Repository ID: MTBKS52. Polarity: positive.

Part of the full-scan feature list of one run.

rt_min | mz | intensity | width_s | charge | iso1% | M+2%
0.78 | 948.585 | 1.6e2 | 3 | 1 | 35 | -
0.78 | 1200.471 | 1.1e2 | 3 | - | - | -
0.78 | 678.719 | 1.0e2 | 3 | - | - | -
0.79 | 206.883 | 2.3e3 | 5 | - | - | -
0.79 | 526.758 | 6.4e2 | 4 | - | - | -
0.79 | 374.813 | 2.3e2 | 3 | - | - | -
0.79 | 626.699 | 2.2e2 | 2 | - | - | -
0.79 | 864.609 | 1.3e2 | 3 | - | - | -
0.79 | 780.652 | 1.3e2 | 4 | - | - | -
0.79 | 290.847 | 4.1e3 | 3 | - | - | -
0.79 | 122.923 | 1.4e3 | 2 | - | - | -
0.79 | 292.850 | 1.4e3 | 4 | - | - | -
0.79 | 542.734 | 1.3e3 | 4 | - | - | -
0.79 | 458.772 | 1.2e3 | 3 | - | - | -
0.79 | 208.890 | 7.9e2 | 3 | - | - | -
0.79 | 124.926 | 3.1e2 | 3 | - | - | -
0.79 | 716.627 | 2.3e2 | 2 | - | - | -
0.79 | 294.851 | 1.9e2 | 3 | - | - | -
0.83 | 133.063 | 1.1e2 | 3 | - | - | -
0.84 | 174.899 | 1.7e2 | 5 | - | - | -
0.84 | 310.828 | 1.3e2 | 3 | - | - | -
0.85 | 130.050 | 5.1e2 | 4 | - | - | -
0.85 | 148.061 | 5.7e2 | 3 | - | - | -
0.85 | 102.055 | 1.2e2 | 4 | - | - | -
0.86 | 147.079 | 3.9e2 | 4 | - | - | -
0.86 | 215.026 | 1.5e2 | 3 | - | - | -
0.88 | 219.031 | 2.1e2 | 4 | - | - | -
0.89 | 455.117 | 4.2e2 | 3 | - | - | -
0.91 | 293.066 | 7.1e2 | 2 | - | - | -
0.92 | 263.019 | 6.0e2 | 8 | - | - | -
0.92 | 116.070 | 3.9e2 | 2 | - | - | -
0.93 | 383.084 | 7.9e2 | 5 | - | - | -
0.93 | 335.069 | 4.4e2 | 3 | - | - | -
0.93 | 490.183 | 2.4e2 | 4 | - | - | -
0.93 | 1065.326 | 2.2e2 | 2 | - | - | -
0.93 | 707.224 | 1.4e2 | 3 | - | - | -
0.94 | 543.135 | 1.2e3 | 2 | 1 | 21 | -
0.94 | 365.109 | 7.0e2 | 6 | - | - | -
0.94 | 127.040 | 3.5e2 | 4 | - | - | -
0.94 | 145.053 | 2.2e2 | 2 | - | - | -
